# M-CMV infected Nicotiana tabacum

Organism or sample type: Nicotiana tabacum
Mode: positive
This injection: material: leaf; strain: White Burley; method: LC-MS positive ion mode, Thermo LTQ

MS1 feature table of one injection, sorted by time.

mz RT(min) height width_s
506.5 4.09 1.4e4 7
235.1 4.10 2.5e4 5
471.2 4.10 1.5e4 5
535.8 4.10 1.4e4 3
430.5 4.10 1.4e4 5
790.5 4.11 5.7e4 3
837.1 4.11 3.9e4 4
907.6 4.11 1.4e4 3
373.4 4.11 1.4e4 6
249.2 4.12 5.3e4 2
92.3 4.12 4.4e4 11
404.4 4.12 3.3e4 4
273.2 4.12 2.2e4 3
269.2 4.12 2.2e4 3
405.4 4.12 1.8e4 5
486.0 4.12 1.6e4 5
267.2 4.12 1.6e4 5
343.3 4.12 1.5e4 5
457.4 4.12 1.4e4 5
276.3 4.12 1.4e4 5
268.0 4.13 5.0e4 2
528.3 4.13 2.1e4 2
270.2 4.13 2.0e4 4
968.5 4.13 1.9e4 3
297.1 4.13 1.4e4 11
298.2 4.13 2.6e4 3
813.6 4.13 2.2e4 4
101.0 4.13 1.8e4 20
88.1 4.14 6.0e4 35
231.2 4.14 1.6e4 7
440.5 4.15 1.9e4 11
492.4 4.15 2.2e4 4
394.4 4.16 1.6e4 2
493.5 4.16 1.5e4 4
386.2 4.16 1.4e4 4
520.1 4.17 5.4e4 2
752.3 4.17 4.5e4 2
525.4 4.17 3.7e4 2
822.1 4.17 2.3e4 2
162.0 4.17 1.6e4 7
390.4 4.18 4.1e4 2
295.3 4.18 3.8e4 10
305.2 4.18 3.7e4 2
969.4 4.18 3.5e4 3
299.2 4.18 3.4e4 2
757.7 4.18 2.9e4 2
309.1 4.18 2.9e4 2
553.5 4.18 2.4e4 3
238.1 4.18 2.3e4 3
549.2 4.18 2.3e4 4
519.2 4.18 1.8e4 3
991.5 4.18 1.8e4 2
411.6 4.18 1.4e4 3
216.1 4.18 4.9e4 2
241.2 4.18 4.8e4 2
751.9 4.18 4.0e4 3
389.3 4.18 4.0e4 2
500.0 4.18 1.4e4 3
483.2 4.19 5.2e4 2
353.2 4.19 5.2e4 2
805.3 4.19 2.9e4 3
505.3 4.19 2.3e4 2
821.6 4.19 2.0e4 2
606.2 4.20 2.7e4 2
555.5 4.20 2.3e4 2
744.3 4.20 1.9e4 8
331.3 4.20 1.9e4 6
363.2 4.20 1.9e4 4
346.3 4.20 1.5e4 4
428.0 4.20 1.4e4 3
371.3 4.20 1.4e4 15
554.4 4.20 2.7e4 2
556.5 4.20 1.5e4 2
796.6 4.21 2.2e4 5
361.3 4.21 1.8e4 7
454.2 4.21 1.5e4 9
469.8 4.21 1.4e4 5
543.5 4.21 1.4e4 2
226.1 4.22 4.1e4 3
240.2 4.22 2.9e4 2
536.2 4.22 2.5e4 2
859.5 4.22 2.0e4 2
851.7 4.22 1.5e4 5
535.0 4.22 1.4e4 3
405.4 4.22 5.6e4 3
218.1 4.22 3.8e4 3
819.5 4.22 2.4e4 3
254.2 4.22 2.2e4 3
489.8 4.22 1.9e4 2
524.3 4.22 1.8e4 5
897.6 4.22 1.7e4 3
358.2 4.22 1.7e4 2
828.5 4.22 1.4e4 5
250.1 4.23 7.4e4 2
194.2 4.23 5.2e4 3
357.1 4.23 3.4e4 3
522.4 4.23 2.9e4 2
356.3 4.23 2.6e4 3
255.2 4.23 2.2e4 3
599.1 4.23 2.1e4 3
898.4 4.23 1.6e4 3
332.3 4.23 1.6e4 8
523.3 4.24 2.5e4 6
257.1 4.24 2.0e4 3
970.4 4.24 1.6e4 4
243.2 4.24 1.5e4 3
274.0 4.25 5.4e4 2
276.0 4.25 2.9e4 2
744.0 4.25 2.2e4 3
836.6 4.25 2.1e4 4
275.2 4.25 1.9e4 4
259.1 4.25 1.9e4 1
389.2 4.25 1.9e4 2
341.4 4.25 1.8e4 3
395.4 4.25 1.6e4 3
832.5 4.25 1.4e4 4
309.2 4.25 4.6e4 2
806.5 4.25 3.3e4 3
260.1 4.25 2.9e4 2
362.2 4.25 2.5e4 9
859.5 4.25 1.8e4 5
441.6 4.25 1.5e4 6
238.2 4.26 4.0e4 3
303.5 4.26 2.2e4 6
367.3 4.26 2.2e4 5
432.4 4.26 2.0e4 4
375.4 4.26 1.8e4 11
478.5 4.26 1.6e4 4
446.5 4.27 2.8e4 2
413.4 4.27 2.3e4 6
237.2 4.27 2.1e4 4
958.9 4.27 2.0e4 2
550.0 4.27 1.4e4 4
973.9 4.27 1.4e4 3
983.1 4.27 1.4e4 3
346.3 4.27 2.7e4 3
179.2 4.27 2.7e4 9
406.2 4.27 2.7e4 3
411.3 4.27 2.0e4 3
810.6 4.27 1.8e4 5
138.0 4.27 1.6e4 6
347.2 4.28 1.4e4 3
433.3 4.29 4.8e4 2
273.3 4.29 2.2e4 6
520.5 4.29 1.7e4 6
423.4 4.29 1.6e4 4
829.6 4.29 1.5e4 4
640.0 4.29 1.4e4 3
844.6 4.29 1.4e4 10
807.5 4.30 2.6e4 4
824.3 4.30 2.1e4 3
823.7 4.30 1.8e4 3
316.2 4.30 1.8e4 9
880.3 4.30 1.8e4 6
314.3 4.30 1.7e4 6
842.6 4.30 1.6e4 4
123.0 4.30 1.7e4 8
669.3 4.30 1.5e4 5
518.2 4.31 1.6e4 5
709.4 4.31 1.5e4 2
386.2 4.31 1.5e4 3
395.4 4.32 2.1e4 3
283.2 4.32 2.0e4 3
856.2 4.32 2.0e4 2
265.3 4.32 1.8e4 4
405.3 4.33 3.8e4 2
226.1 4.33 3.4e4 3
390.5 4.33 2.7e4 5
581.5 4.33 2.0e4 2
282.2 4.33 1.8e4 2
394.4 4.33 1.4e4 2
300.2 4.33 3.5e4 3
404.3 4.33 2.1e4 6
525.3 4.33 1.5e4 7
488.1 4.34 7.3e4 2
360.3 4.34 5.1e4 3
493.3 4.34 4.2e4 2
381.4 4.34 3.2e4 2
315.3 4.34 1.6e4 6
244.3 4.35 3.8e4 2
286.3 4.35 2.3e4 3
331.4 4.35 3.2e4 2
330.3 4.35 2.8e4 2
894.7 4.35 1.7e4 3
352.3 4.36 2.0e4 2
878.1 4.36 1.4e4 3
508.3 4.36 1.4e4 3
377.3 4.37 5.2e4 2
206.1 4.37 3.2e4 4
357.3 4.37 3.2e4 2
805.3 4.37 3.0e4 3
794.6 4.37 1.6e4 3
251.2 4.37 1.5e4 3
441.2 4.37 1.5e4 2
422.2 4.38 1.7e4 4
933.1 4.38 1.6e4 3
220.1 4.38 4.9e4 2
880.1 4.38 1.9e4 4
190.1 4.39 4.2e4 5
225.2 4.39 2.1e4 5
378.3 4.39 1.7e4 4
776.6 4.39 1.5e4 5
749.6 4.39 1.5e4 6
581.8 4.40 1.4e4 3
246.2 4.41 4.6e4 2
483.2 4.41 2.5e4 7
319.3 4.41 1.9e4 2
853.5 4.41 1.7e4 7
942.9 4.41 1.5e4 5
505.3 4.42 1.5e4 11
821.9 4.43 2.4e4 2
303.5 4.43 1.9e4 4
850.8 4.43 1.7e4 3
823.3 4.44 1.8e4 4
262.2 4.44 1.5e4 4
827.5 4.44 1.4e4 4
967.3 4.44 5.8e4 2
381.4 4.44 3.0e4 3
587.4 4.44 2.3e4 3
502.1 4.44 2.0e4 2
862.6 4.44 1.5e4 4
851.7 4.45 3.6e4 4
824.4 4.45 3.0e4 4
860.4 4.45 2.7e4 3
865.6 4.45 1.9e4 5
873.8 4.45 1.8e4 5
863.5 4.45 1.8e4 3
715.6 4.45 1.6e4 5
845.5 4.45 1.5e4 5
989.6 4.45 1.4e4 2
851.4 4.46 3.2e4 4
358.3 4.46 2.1e4 4
379.4 4.46 1.8e4 4
534.5 4.46 1.4e4 4
374.3 4.46 4.7e4 2
226.1 4.46 4.1e4 2
324.2 4.46 2.5e4 2
329.3 4.46 2.2e4 4
390.0 4.46 1.7e4 5
472.3 4.46 1.5e4 4
881.2 4.46 1.5e4 18
478.4 4.46 1.4e4 5
346.1 4.47 4.6e4 2
222.1 4.47 2.9e4 2
976.6 4.47 2.0e4 4
351.4 4.47 1.9e4 3
184.1 4.47 1.8e4 15
536.2 4.47 1.7e4 5
557.4 4.47 1.5e4 2
433.4 4.48 5.9e4 2
231.1 4.48 5.7e4 2
411.0 4.48 3.1e4 2
407.5 4.48 2.9e4 4
428.0 4.48 2.9e4 2
977.6 4.48 2.8e4 3
389.3 4.48 2.5e4 3
975.9 4.48 2.3e4 3
573.9 4.48 1.5e4 5
384.0 4.49 1.7e4 2
105.2 4.50 4.3e4 6
598.3 4.50 3.1e4 2
603.6 4.50 2.0e4 5
170.1 4.50 1.9e4 8
638.3 4.50 1.8e4 5
275.1 4.50 1.7e4 2
637.4 4.50 1.6e4 2
361.3 4.50 1.4e4 6
258.2 4.50 2.2e4 3
172.2 4.50 2.0e4 7
314.3 4.50 2.0e4 4
129.1 4.50 1.8e4 16
155.1 4.50 1.6e4 10
813.6 4.50 1.4e4 3
291.1 4.51 6.6e4 2
348.3 4.51 4.9e4 2
295.3 4.51 3.8e4 10
287.1 4.51 3.5e4 9
313.3 4.51 2.4e4 2
352.3 4.51 2.4e4 3
340.3 4.51 1.9e4 2
294.3 4.51 1.7e4 5
353.3 4.51 1.5e4 5
145.1 4.51 1.4e4 15
840.3 4.51 1.4e4 4
325.3 4.52 4.7e4 2
546.6 4.52 2.6e4 4
376.2 4.52 1.6e4 6
983.5 4.52 1.4e4 4
334.3 4.53 2.0e4 3
626.6 4.53 1.5e4 3
523.4 4.53 6.3e4 2
524.4 4.53 5.5e4 2
220.0 4.53 4.2e4 3
545.5 4.53 2.7e4 4
225.1 4.53 2.6e4 3
393.3 4.53 1.9e4 3
878.4 4.53 1.8e4 3
388.1 4.53 1.8e4 5
776.3 4.53 1.7e4 4
162.1 4.53 1.5e4 12
242.2 4.53 1.4e4 5
212.1 4.54 6.8e4 2
293.3 4.54 3.7e4 3
320.2 4.54 2.4e4 2
574.4 4.54 2.3e4 2
402.3 4.54 2.0e4 3
297.1 4.54 1.9e4 20
130.1 4.54 1.6e4 20
699.5 4.54 1.6e4 2
468.3 4.54 1.5e4 4
408.3 4.54 1.5e4 6
321.3 4.54 1.5e4 5
221.2 4.54 1.5e4 6
701.7 4.54 1.5e4 7
466.3 4.54 1.4e4 2
418.6 4.54 1.4e4 3
425.4 4.55 6.0e4 3
252.3 4.55 4.5e4 2
844.5 4.55 1.7e4 3
579.5 4.55 1.4e4 5
86.3 4.56 5.7e4 4
379.3 4.56 5.0e4 2
904.4 4.56 1.4e4 7
823.4 4.56 5.0e4 2
522.4 4.57 3.3e4 2
115.0 4.57 2.4e4 15
853.5 4.57 2.0e4 3
845.6 4.57 2.0e4 2
543.4 4.57 1.9e4 2
707.7 4.57 1.7e4 3
999.6 4.57 1.5e4 7
300.6 4.57 1.5e4 5
520.3 4.57 1.5e4 3
921.2 4.58 4.3e4 2
540.3 4.58 2.8e4 2
582.4 4.58 2.1e4 3
518.0 4.58 1.9e4 7
536.4 4.58 1.8e4 4
479.4 4.58 1.7e4 4
850.7 4.58 1.6e4 2
461.5 4.58 1.5e4 3
684.7 4.58 1.5e4 4
377.3 4.58 5.5e4 2
82.6 4.58 4.4e4 2
214.2 4.58 4.4e4 2
312.4 4.58 3.0e4 2
467.1 4.58 2.3e4 3
925.5 4.58 2.2e4 2
502.2 4.58 2.0e4 2
448.3 4.58 1.5e4 4
583.4 4.58 1.4e4 2
204.2 4.59 5.1e4 15
236.1 4.59 3.4e4 3
623.4 4.59 2.1e4 2
952.5 4.59 1.9e4 2
789.8 4.59 1.7e4 5
215.2 4.59 1.6e4 2
311.3 4.59 1.5e4 4
860.0 4.59 1.4e4 2
365.4 4.60 2.3e4 3
272.2 4.60 2.2e4 2
253.2 4.60 1.8e4 3
842.5 4.60 1.5e4 1
852.8 4.60 1.5e4 5
862.7 4.60 1.5e4 3
735.1 4.60 1.4e4 2
519.2 4.60 1.4e4 21
261.2 4.60 2.5e4 3
450.2 4.60 2.2e4 2
827.5 4.61 5.7e4 2
804.5 4.61 3.5e4 2
255.3 4.61 3.2e4 6
504.8 4.61 1.7e4 2
240.1 4.61 1.7e4 3
268.0 4.62 7.2e4 2
370.8 4.62 5.8e4 4
854.2 4.62 4.7e4 3
340.2 4.62 2.2e4 3
761.5 4.62 2.0e4 9
298.4 4.62 1.6e4 9
705.6 4.62 1.4e4 2
230.3 4.62 5.8e4 2
440.1 4.62 5.6e4 2
438.4 4.62 4.9e4 1
371.2 4.62 3.7e4 3
437.0 4.62 2.7e4 2
269.1 4.62 2.5e4 2
372.2 4.62 2.1e4 6
748.6 4.62 1.9e4 2
105.4 4.63 6.2e4 2
207.2 4.63 4.1e4 3
254.2 4.63 2.0e4 4
417.2 4.63 1.6e4 3
967.1 4.64 5.0e4 2
473.4 4.64 5.0e4 3
386.2 4.64 3.3e4 2
370.3 4.64 1.5e4 12
793.3 4.64 1.4e4 1
389.2 4.64 7.2e4 2
390.2 4.64 7.0e4 2
